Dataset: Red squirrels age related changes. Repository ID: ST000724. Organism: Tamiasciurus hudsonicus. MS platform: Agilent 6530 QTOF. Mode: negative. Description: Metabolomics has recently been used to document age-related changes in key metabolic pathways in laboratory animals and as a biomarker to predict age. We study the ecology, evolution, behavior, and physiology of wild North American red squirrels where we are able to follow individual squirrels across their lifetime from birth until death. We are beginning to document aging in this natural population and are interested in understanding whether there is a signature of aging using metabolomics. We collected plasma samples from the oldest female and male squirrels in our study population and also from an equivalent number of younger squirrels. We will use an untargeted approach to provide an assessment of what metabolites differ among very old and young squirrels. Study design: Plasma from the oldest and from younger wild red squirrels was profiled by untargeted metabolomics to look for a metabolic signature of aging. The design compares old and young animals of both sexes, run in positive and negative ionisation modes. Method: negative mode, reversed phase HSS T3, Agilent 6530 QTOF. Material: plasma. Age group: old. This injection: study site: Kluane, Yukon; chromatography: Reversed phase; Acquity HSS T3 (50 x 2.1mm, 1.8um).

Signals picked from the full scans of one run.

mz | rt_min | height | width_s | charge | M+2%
255.159 | 16.88 | 9.5e3 | 5 | 1 | -
333.206 | 16.90 | 2.0e3 | 6 | - | -
373.143 | 16.90 | 1.7e3 | 5 | 1 | -
636.315 | 16.92 | 6.2e3 | 6 | 1 | 17
455.224 | 16.92 | 2.3e3 | 5 | - | -
365.210 | 16.95 | 6.8e3 | 5 | 1 | 39
397.221 | 16.95 | 6.0e3 | 6 | 1 | -
217.865 | 16.95 | 1.8e3 | 40 | - | -
429.202 | 16.95 | 1.7e3 | 5 | - | -
454.099 | 16.95 | 1.6e3 | 5 | - | -
387.193 | 16.96 | 3.2e3 | 5 | 1 | 34
586.290 | 16.96 | 2.7e3 | 5 | 1 | 43
211.134 | 16.98 | 2.0e3 | 5 | - | -
411.169 | 17.00 | 2.8e3 | 5 | - | -
511.255 | 17.02 | 3.5e3 | 6 | 1 | 14
427.230 | 17.03 | 2.5e3 | 8 | - | -
530.279 | 17.03 | 1.6e3 | 7 | - | -
642.359 | 17.06 | 1.6e3 | 11 | 1 | -
335.222 | 17.07 | 3.3e3 | 5 | - | -
594.305 | 17.08 | 6.2e3 | 5 | 1 | -
327.217 | 17.08 | 5.5e3 | 10 | 1 | -
185.118 | 17.11 | 5.1e3 | 8 | 1 | -
239.129 | 17.12 | 4.9e3 | 5 | 1 | -
636.316 | 17.13 | 4.1e3 | 7 | 1 | -
201.149 | 17.14 | 3.4e3 | 6 | 1 | -
265.852 | 17.14 | 2.1e3 | 95 | - | -
217.864 | 17.14 | 1.5e3 | 10 | - | -
345.208 | 17.15 | 2.7e3 | 7 | 1 | -
333.206 | 17.18 | 1.9e3 | 5 | - | -
427.229 | 17.19 | 2.6e3 | 4 | 1 | -
417.205 | 17.19 | 2.0e3 | 6 | 1 | -
402.249 | 17.20 | 4.3e3 | 22 | 1 | -
491.228 | 17.20 | 3.5e3 | 5 | 1 | -
618.314 | 17.21 | 3.3e3 | 6 | 1 | 34
331.241 | 17.21 | 2.6e3 | 7 | 1 | -
561.235 | 17.22 | 2.1e3 | 5 | 1 | -
295.114 | 17.22 | 1.5e3 | 3 | - | -
215.164 | 17.24 | 3.4e3 | 5 | - | -
301.203 | 17.24 | 2.0e3 | 5 | 1 | -
245.070 | 17.27 | 1.6e3 | 5 | - | -
506.252 | 17.29 | 8.3e3 | 5 | 1 | -
634.299 | 17.29 | 3.1e3 | 5 | 1 | -
319.176 | 17.29 | 2.5e3 | 5 | - | -
512.265 | 17.29 | 1.9e3 | 7 | - | -
309.206 | 17.30 | 1.8e3 | 8 | 1 | -
242.949 | 17.30 | 1.5e3 | 9 | - | -
511.255 | 17.32 | 4.0e3 | 5 | - | -
209.834 | 17.33 | 1.8e3 | 266 | - | -
327.217 | 17.34 | 6.4e3 | 7 | 1 | -
134.892 | 17.34 | 1.5e3 | 6 | - | -
584.276 | 17.34 | 6.2e3 | 5 | 1 | 46
662.293 | 17.35 | 3.4e3 | 5 | 1 | -
347.188 | 17.35 | 2.3e3 | 8 | 1 | -
652.268 | 17.35 | 1.5e3 | 5 | - | -
201.889 | 17.35 | 1.5e3 | 86 | - | -
255.081 | 17.36 | 1.7e3 | 5 | - | -
207.836 | 17.37 | 5.3e3 | 286 | - | -
279.867 | 17.39 | 1.5e3 | 18 | - | -
219.847 | 17.39 | 1.8e3 | 88 | - | -
367.208 | 17.40 | 1.5e3 | 8 | - | -
349.201 | 17.41 | 1.6e3 | 11 | - | -
359.172 | 17.43 | 9.1e3 | 11 | 1 | -
676.339 | 17.43 | 1.8e3 | 6 | - | -
175.022 | 17.45 | 2.2e3 | 24 | - | -
134.864 | 17.45 | 1.6e3 | 14 | - | -
309.171 | 17.47 | 9.1e3 | 5 | 1 | -
638.330 | 17.47 | 2.6e3 | 9 | 1 | 20
584.276 | 17.48 | 6.9e3 | 8 | 1 | 50
453.213 | 17.49 | 5.9e3 | 5 | 1 | -
245.088 | 17.50 | 2.5e3 | 3 | - | -
255.121 | 17.51 | 4.7e3 | 6 | 1 | -
662.292 | 17.52 | 3.2e3 | 9 | - | -
242.946 | 17.53 | 1.5e3 | 6 | - | -
287.222 | 17.55 | 7.0e3 | 5 | 1 | -
211.134 | 17.57 | 4.6e3 | 5 | 1 | -
333.207 | 17.57 | 1.5e3 | 3 | - | -
361.166 | 17.59 | 2.1e3 | 5 | 1 | -
329.154 | 17.59 | 1.7e3 | 5 | - | -
388.271 | 17.61 | 7.0e3 | 6 | 1 | 5
242.948 | 17.62 | 1.6e3 | 6 | - | -
469.227 | 17.63 | 2.6e3 | 11 | - | -
264.983 | 17.65 | 4.3e3 | 5 | 1 | 63
506.253 | 17.66 | 7.9e3 | 6 | 1 | -
636.315 | 17.66 | 3.0e3 | 6 | 1 | -
626.327 | 17.66 | 2.7e3 | 6 | - | -
541.338 | 17.68 | 2.2e3 | 5 | 1 | -
265.146 | 17.69 | 1.6e3 | 7 | - | -
662.293 | 17.70 | 2.5e3 | 6 | 1 | -
584.276 | 17.71 | 5.7e3 | 5 | 1 | -
269.839 | 17.71 | 2.1e3 | 125 | - | -
271.835 | 17.71 | 1.9e3 | 104 | - | -
242.947 | 17.71 | 1.7e3 | 8 | - | -
423.273 | 17.72 | 1.6e3 | 6 | 1 | -
297.170 | 17.74 | 1.4e3 | 9 | - | -
248.961 | 17.74 | 1.6e3 | 123 | - | -
246.075 | 17.75 | 2.0e3 | 84 | - | -
325.201 | 17.77 | 1.9e3 | 8 | 1 | -
597.323 | 17.78 | 5.6e3 | 6 | - | -
453.214 | 17.78 | 4.5e3 | 5 | 1 | -
309.172 | 17.78 | 4.1e3 | 5 | 1 | -
563.254 | 17.78 | 1.7e3 | 8 | - | -
664.310 | 17.78 | 1.6e3 | 8 | - | -
249.149 | 17.79 | 3.8e3 | 7 | 1 | -
164.926 | 17.79 | 2.3e3 | 187 | - | -
211.134 | 17.79 | 7.6e3 | 5 | 1 | -
491.233 | 17.80 | 2.0e3 | 5 | 1 | -
563.248 | 17.80 | 1.6e3 | 7 | 1 | -
245.067 | 17.80 | 1.5e3 | 53 | - | -
279.867 | 17.82 | 1.6e3 | 15 | - | -
351.216 | 17.83 | 2.2e3 | 7 | 1 | -
293.175 | 17.84 | 4.6e3 | 5 | 1 | -
625.267 | 17.84 | 2.5e3 | 15 | - | -
395.193 | 17.85 | 3.2e3 | 18 | - | -
493.245 | 17.85 | 3.1e3 | 5 | 1 | -
624.274 | 17.85 | 2.1e3 | 6 | - | -
508.269 | 17.86 | 2.5e3 | 5 | - | -
429.248 | 17.87 | 3.2e3 | 9 | - | -
626.324 | 17.87 | 2.8e3 | 5 | - | -
491.295 | 17.87 | 2.4e3 | 5 | 1 | -
219.850 | 17.87 | 1.5e3 | 6 | - | -
417.206 | 17.88 | 2.8e3 | 7 | 1 | -
333.207 | 17.88 | 2.6e3 | 7 | 1 | -
590.317 | 17.89 | 1.8e3 | 5 | 1 | -
197.118 | 17.91 | 2.2e3 | 6 | - | -
279.870 | 17.92 | 1.6e3 | 4 | - | -
666.238 | 17.93 | 1.8e3 | 6 | - | -
559.221 | 17.94 | 2.9e3 | 5 | 1 | 15
201.889 | 17.94 | 1.9e3 | 43 | - | -
197.808 | 17.94 | 1.7e3 | 11 | - | -
195.813 | 17.94 | 1.5e3 | 9 | - | -
652.267 | 17.94 | 4.8e3 | 5 | 1 | 45
534.284 | 17.94 | 2.7e3 | 5 | - | -
730.279 | 17.94 | 2.6e3 | 5 | 1 | 21
720.254 | 17.94 | 1.5e3 | 6 | - | -
471.238 | 17.97 | 2.2e3 | 5 | 1 | -
625.262 | 17.97 | 1.8e3 | 8 | - | -
439.226 | 17.98 | 3.0e3 | 5 | - | -
349.204 | 17.98 | 1.7e3 | 4 | - | -
626.329 | 17.99 | 2.8e3 | 6 | - | -
449.251 | 17.99 | 1.5e3 | 5 | - | -
627.368 | 17.99 | 3.5e3 | 4 | 1 | -
417.203 | 18.00 | 3.4e3 | 6 | 1 | -
625.351 | 18.00 | 1.6e3 | 6 | - | -
427.233 | 18.01 | 4.6e3 | 7 | 1 | -
507.249 | 18.01 | 2.6e3 | 3 | - | -
506.253 | 18.02 | 7.2e3 | 5 | - | -
551.323 | 18.02 | 5.9e3 | 5 | 1 | 10
531.309 | 18.03 | 3.2e3 | 4 | 1 | 46
215.869 | 18.06 | 2.7e3 | 288 | - | -
297.170 | 18.07 | 2.2e3 | 8 | - | -
730.278 | 18.08 | 2.7e3 | 6 | 1 | -
205.840 | 18.09 | 5.3e3 | 287 | - | -
652.266 | 18.09 | 4.7e3 | 5 | - | -
673.307 | 18.09 | 2.4e3 | 8 | 1 | -
666.241 | 18.09 | 2.0e3 | 4 | 1 | -
720.250 | 18.09 | 1.5e3 | 6 | 1 | -
534.284 | 18.09 | 3.1e3 | 5 | 1 | -
724.262 | 18.09 | 1.7e3 | 6 | 1 | -
405.263 | 18.10 | 2.4e3 | 4 | - | -
237.148 | 18.11 | 2.2e3 | 5 | 1 | -
525.341 | 18.11 | 2.1e3 | 4 | 1 | -
562.278 | 18.11 | 1.8e3 | 6 | - | -
243.160 | 18.13 | 4.4e3 | 5 | 1 | -
327.216 | 18.13 | 3.8e3 | 7 | - | -
564.333 | 18.14 | 2.8e3 | 6 | 1 | -
349.202 | 18.14 | 1.5e3 | 6 | 1 | -
654.275 | 18.14 | 2.8e3 | 11 | 1 | 49
664.307 | 18.15 | 7.5e3 | 6 | 1 | 15
167.144 | 18.15 | 5.1e3 | 5 | 1 | -
217.865 | 18.15 | 1.9e3 | 78 | - | -
732.297 | 18.15 | 1.8e3 | 6 | 1 | -
211.134 | 18.16 | 4.6e3 | 5 | 1 | -
279.123 | 18.16 | 1.5e3 | 6 | - | -
506.253 | 18.17 | 5.5e3 | 5 | 1 | -
329.233 | 18.19 | 3.0e3 | 9 | 1 | -
271.835 | 18.21 | 1.9e3 | 21 | - | -
201.150 | 18.21 | 1.9e3 | 6 | - | -
626.331 | 18.24 | 4.1e3 | 10 | - | -
267.848 | 18.24 | 1.6e3 | 56 | - | -
209.834 | 18.24 | 1.5e3 | 24 | - | -
331.191 | 18.26 | 2.5e3 | 5 | - | -
493.245 | 18.26 | 2.0e3 | 7 | 1 | -
449.185 | 18.28 | 3.4e3 | 5 | 1 | -
271.835 | 18.29 | 1.7e3 | 19 | - | -
213.149 | 18.29 | 4.8e3 | 5 | 1 | -
333.207 | 18.30 | 2.7e3 | 9 | 1 | -
469.229 | 18.30 | 1.8e3 | 15 | 1 | -
375.187 | 18.30 | 1.5e3 | 15 | 1 | -
491.257 | 18.31 | 2.9e3 | 5 | 1 | -
331.247 | 18.31 | 1.7e3 | 3 | - | -
459.252 | 18.32 | 3.3e3 | 6 | 1 | 46
335.222 | 18.34 | 2.0e3 | 6 | 1 | -
419.224 | 18.34 | 1.5e3 | 3 | - | -
463.238 | 18.34 | 1.5e3 | 5 | 1 | -
637.357 | 18.35 | 1.8e3 | 6 | - | -
651.337 | 18.35 | 1.6e3 | 10 | - | -
381.226 | 18.35 | 1.5e3 | 11 | - | -
541.338 | 18.37 | 5.9e3 | 5 | 1 | -
671.292 | 18.37 | 4.4e3 | 10 | 1 | 16
531.307 | 18.37 | 1.8e3 | 5 | 1 | -
311.222 | 18.38 | 2.8e3 | 6 | 1 | -
242.947 | 18.38 | 1.6e3 | 18 | - | -
626.331 | 18.39 | 3.5e3 | 5 | 1 | -
407.280 | 18.39 | 2.9e3 | 5 | 1 | -
221.946 | 18.39 | 2.5e3 | 404 | - | -
357.227 | 18.39 | 1.5e3 | 7 | - | -
347.187 | 18.40 | 1.5e3 | 6 | 1 | -
134.864 | 18.42 | 1.7e3 | 77 | - | -
201.888 | 18.42 | 1.6e3 | 5 | - | -
441.212 | 18.43 | 2.0e3 | 7 | - | -
280.622 | 18.43 | 1.5e3 | 46 | - | -
427.233 | 18.44 | 2.0e3 | 4 | 1 | -
641.354 | 18.44 | 1.5e3 | 7 | 1 | -
405.264 | 18.44 | 1.8e3 | 4 | 1 | -
431.190 | 18.44 | 1.7e3 | 5 | - | -
245.069 | 18.44 | 1.5e3 | 5 | - | -
328.169 | 18.46 | 2.8e3 | 5 | - | -
371.174 | 18.47 | 2.8e3 | 5 | 1 | -
477.249 | 18.49 | 5.4e3 | 5 | - | -
221.843 | 18.49 | 1.5e3 | 91 | - | -
584.279 | 18.49 | 8.8e3 | 4 | 1 | 34
662.295 | 18.49 | 3.2e3 | 6 | 1 | -
327.217 | 18.50 | 3.7e3 | 6 | - | -
219.848 | 18.51 | 2.1e3 | 111 | - | -
201.889 | 18.51 | 2.0e3 | 111 | - | -
125.873 | 18.51 | 1.6e3 | 110 | - | -
478.254 | 18.51 | 1.5e3 | 6 | 1 | -
627.372 | 18.52 | 5.7e3 | 5 | 1 | 13
361.187 | 18.52 | 1.7e3 | 9 | - | -
213.149 | 18.52 | 1.6e3 | 5 | - | -
650.264 | 18.53 | 3.2e3 | 9 | - | -
491.206 | 18.53 | 3.1e3 | 4 | - | -
572.242 | 18.54 | 5.2e3 | 10 | 1 | 47
640.228 | 18.54 | 1.6e3 | 8 | 1 | -
651.287 | 18.54 | 1.5e3 | 5 | - | -
564.294 | 18.54 | 2.3e3 | 5 | 1 | -
481.169 | 18.54 | 1.8e3 | 6 | 1 | -
246.074 | 18.54 | 1.7e3 | 30 | - | -
333.206 | 18.55 | 6.7e3 | 6 | 1 | -
626.330 | 18.55 | 3.0e3 | 5 | - | -
325.148 | 18.55 | 2.8e3 | 3 | 1 | -
644.243 | 18.55 | 2.1e3 | 10 | 1 | -
225.149 | 18.56 | 2.6e3 | 5 | - | -
950.493 | 18.56 | 2.1e3 | 5 | 1 | 27
402.286 | 18.56 | 1.6e3 | 5 | - | -
972.477 | 18.58 | 6.1e3 | 5 | 1 | 31
571.178 | 18.58 | 3.3e3 | 6 | - | -
241.145 | 18.58 | 2.4e3 | 6 | - | -
164.836 | 18.58 | 1.6e3 | 18 | - | -
195.812 | 18.58 | 1.5e3 | 5 | - | -
893.396 | 18.59 | 5.2e3 | 4 | 1 | 23
535.128 | 18.59 | 4.9e3 | 5 | 1 | -
565.161 | 18.59 | 2.1e3 | 6 | - | -
493.163 | 18.59 | 6.6e3 | 6 | 1 | 38
459.204 | 18.59 | 4.7e3 | 5 | 1 | 10
449.177 | 18.59 | 2.5e3 | 4 | 1 | -
309.204 | 18.59 | 2.0e3 | 8 | - | -
561.151 | 18.59 | 1.6e3 | 5 | - | -
984.510 | 18.60 | 5.5e3 | 4 | 1 | 23
548.298 | 18.61 | 2.8e3 | 6 | 1 | -
584.286 | 18.62 | 7.0e3 | 4 | - | -
662.300 | 18.62 | 2.6e3 | 6 | 1 | -
349.203 | 18.64 | 6.1e3 | 5 | 1 | -
350.203 | 18.64 | 1.6e3 | 5 | - | -
493.242 | 18.64 | 2.2e3 | 6 | 1 | -
618.305 | 18.64 | 2.1e3 | 6 | 1 | -
627.374 | 18.65 | 2.6e3 | 6 | 1 | -
651.334 | 18.66 | 4.0e3 | 5 | - | -
265.852 | 18.66 | 1.8e3 | 14 | - | -
344.252 | 18.66 | 1.6e3 | 8 | - | -
429.249 | 18.69 | 4.8e3 | 11 | - | -
313.237 | 18.71 | 3.2e3 | 6 | - | -
419.222 | 18.73 | 2.8e3 | 14 | 1 | -
209.834 | 18.73 | 1.5e3 | 22 | - | -
584.312 | 18.74 | 4.3e3 | 6 | - | -
427.231 | 18.74 | 2.0e3 | 9 | - | -
417.208 | 18.74 | 1.8e3 | 4 | - | -
311.222 | 18.74 | 3.5e3 | 13 | 1 | -
673.308 | 18.75 | 4.4e3 | 9 | 1 | 12
164.926 | 18.75 | 2.0e3 | 92 | - | -
242.949 | 18.75 | 1.5e3 | 4 | - | -
541.337 | 18.76 | 5.5e3 | 5 | 1 | 8
509.242 | 18.76 | 2.5e3 | 5 | - | -
433.196 | 18.76 | 1.8e3 | 4 | - | -
531.305 | 18.76 | 1.7e3 | 5 | - | -
379.222 | 18.77 | 3.9e3 | 20 | - | -
333.194 | 18.77 | 3.2e3 | 6 | 1 | -
389.254 | 18.78 | 5.5e3 | 5 | 1 | -
321.077 | 18.78 | 3.8e3 | 5 | - | -
475.279 | 18.78 | 1.6e3 | 6 | - | -
407.280 | 18.79 | 4.7e3 | 5 | 1 | -
457.234 | 18.79 | 1.7e3 | 17 | 1 | -
381.225 | 18.79 | 1.5e3 | 17 | - | -
247.081 | 18.79 | 2.8e3 | 5 | - | -
345.187 | 18.80 | 1.6e3 | 8 | - | -
453.284 | 18.81 | 2.2e3 | 5 | 1 | -
497.277 | 18.82 | 2.2e3 | 6 | 1 | -
564.293 | 18.83 | 1.5e3 | 6 | 1 | -
327.217 | 18.84 | 7.6e3 | 19 | 1 | -
620.320 | 18.85 | 5.8e3 | 5 | 1 | 17
239.164 | 18.85 | 1.5e3 | 5 | - | -
411.222 | 18.86 | 4.7e3 | 6 | 1 | -
387.236 | 18.86 | 3.2e3 | 5 | 1 | -
377.207 | 18.86 | 3.1e3 | 5 | 1 | -
351.217 | 18.86 | 2.3e3 | 7 | 1 | -
333.206 | 18.87 | 2.8e3 | 6 | 1 | -
401.207 | 18.87 | 2.0e3 | 11 | - | -
511.258 | 18.87 | 1.6e3 | 6 | - | -
627.375 | 18.90 | 6.8e3 | 5 | 1 | 13
347.202 | 18.93 | 1.5e3 | 6 | 1 | -
532.270 | 18.94 | 2.9e3 | 5 | 1 | -
312.226 | 18.94 | 2.5e3 | 5 | - | -
134.889 | 18.94 | 2.1e3 | 6 | - | -
635.343 | 18.94 | 1.5e3 | 6 | - | -
247.131 | 18.94 | 2.9e3 | 5 | - | -
213.150 | 18.96 | 2.7e3 | 5 | - | -
331.249 | 18.98 | 2.6e3 | 5 | 1 | -
233.860 | 18.98 | 1.9e3 | 5 | - | -
263.166 | 18.98 | 1.6e3 | 7 | - | -
353.232 | 18.99 | 1.6e3 | 12 | 1 | 26
646.341 | 18.99 | 1.9e3 | 6 | 1 | -
554.309 | 19.01 | 3.1e3 | 7 | 1 | -
266.103 | 19.01 | 2.3e3 | 5 | 1 | -
245.067 | 19.02 | 1.6e3 | 10 | - | -
487.240 | 19.05 | 1.9e3 | 14 | - | -
419.223 | 19.05 | 1.9e3 | 5 | - | -
293.211 | 19.05 | 1.5e3 | 3 | - | -
347.198 | 19.05 | 1.5e3 | 3 | - | -
594.304 | 19.06 | 5.3e3 | 5 | 1 | 11
639.369 | 19.06 | 1.6e3 | 4 | - | -
531.309 | 19.07 | 7.8e3 | 5 | - | -
533.306 | 19.07 | 3.8e3 | 5 | 1 | -
609.337 | 19.07 | 2.2e3 | 4 | - | -
532.305 | 19.08 | 3.3e3 | 6 | - | -
351.237 | 19.08 | 2.7e3 | 5 | 1 | -
433.191 | 19.08 | 1.9e3 | 3 | - | -
627.285 | 19.08 | 1.5e3 | 4 | 1 | 29
331.248 | 19.10 | 5.0e3 | 5 | 1 | -
371.207 | 19.11 | 6.2e3 | 5 | 1 | 13
313.237 | 19.11 | 2.3e3 | 8 | - | -
393.262 | 19.11 | 2.3e3 | 5 | - | -
377.211 | 19.11 | 2.1e3 | 6 | 1 | -
387.239 | 19.12 | 3.1e3 | 5 | - | -
401.209 | 19.12 | 3.0e3 | 10 | - | -
598.336 | 19.12 | 2.3e3 | 8 | - | -
411.238 | 19.13 | 4.9e3 | 6 | 1 | -
309.203 | 19.13 | 1.5e3 | 13 | - | -
556.325 | 19.15 | 1.6e3 | 5 | 1 | -
403.214 | 19.15 | 1.6e3 | 7 | - | -
495.262 | 19.16 | 3.7e3 | 5 | 1 | -
279.867 | 19.17 | 1.8e3 | 83 | - | -
248.961 | 19.17 | 1.6e3 | 32 | - | -
429.246 | 19.19 | 1.7e3 | 8 | 1 | -
389.254 | 19.20 | 3.1e3 | 8 | 1 | -
625.358 | 19.20 | 1.6e3 | 9 | 1 | -
379.226 | 19.20 | 2.9e3 | 6 | 1 | -
242.947 | 19.20 | 1.9e3 | 43 | - | -
419.217 | 19.20 | 1.6e3 | 5 | - | -
247.083 | 19.22 | 3.5e3 | 78 | - | -
333.207 | 19.22 | 2.9e3 | 5 | 1 | -
351.217 | 19.22 | 2.0e3 | 10 | - | -
387.284 | 19.22 | 1.8e3 | 4 | 1 | -
280.621 | 19.24 | 1.6e3 | 24 | 2 | -
493.245 | 19.25 | 2.6e3 | 9 | 1 | -
329.233 | 19.28 | 6.6e3 | 6 | 1 | -
478.318 | 19.28 | 2.8e3 | 5 | - | -
423.274 | 19.29 | 2.3e3 | 4 | 1 | -
435.204 | 19.29 | 2.3e3 | 6 | - | -
620.321 | 19.30 | 4.4e3 | 5 | - | -
439.197 | 19.30 | 1.6e3 | 5 | - | -
239.068 | 19.30 | 3.3e3 | 5 | - | -
174.955 | 19.31 | 7.2e3 | 194 | - | -
242.944 | 19.32 | 1.9e3 | 5 | - | -
598.336 | 19.32 | 1.5e3 | 5 | 1 | -
471.242 | 19.33 | 5.1e3 | 14 | 1 | -
331.249 | 19.34 | 4.5e3 | 5 | 1 | -
554.308 | 19.34 | 1.8e3 | 4 | - | -
429.249 | 19.35 | 8.0e3 | 5 | 1 | -
419.222 | 19.35 | 5.4e3 | 5 | 1 | -
257.175 | 19.36 | 5.6e3 | 5 | - | -
211.133 | 19.36 | 2.3e3 | 5 | - | -
622.336 | 19.37 | 4.4e3 | 17 | 1 | 18
532.300 | 19.38 | 1.7e3 | 6 | 1 | -
349.205 | 19.40 | 2.4e3 | 8 | - | -
250.145 | 19.40 | 2.5e3 | 6 | 1 | -
411.238 | 19.42 | 5.8e3 | 11 | - | -
505.205 | 19.42 | 4.5e3 | 5 | 1 | -
401.208 | 19.42 | 3.8e3 | 11 | 1 | -
233.861 | 19.42 | 2.0e3 | 84 | - | -
495.179 | 19.43 | 2.1e3 | 5 | - | -
134.864 | 19.43 | 1.6e3 | 39 | - | -
399.202 | 19.44 | 8.2e3 | 9 | 1 | -
473.198 | 19.44 | 3.3e3 | 5 | - | -
568.282 | 19.45 | 1.8e3 | 7 | 1 | 46
551.321 | 19.45 | 1.6e3 | 4 | - | -
175.022 | 19.45 | 1.8e3 | 13 | - | -
315.197 | 19.46 | 3.2e3 | 6 | 1 | -
409.224 | 19.46 | 1.9e3 | 7 | 1 | -
403.211 | 19.46 | 1.6e3 | 13 | - | -
251.130 | 19.48 | 5.4e3 | 5 | 1 | -
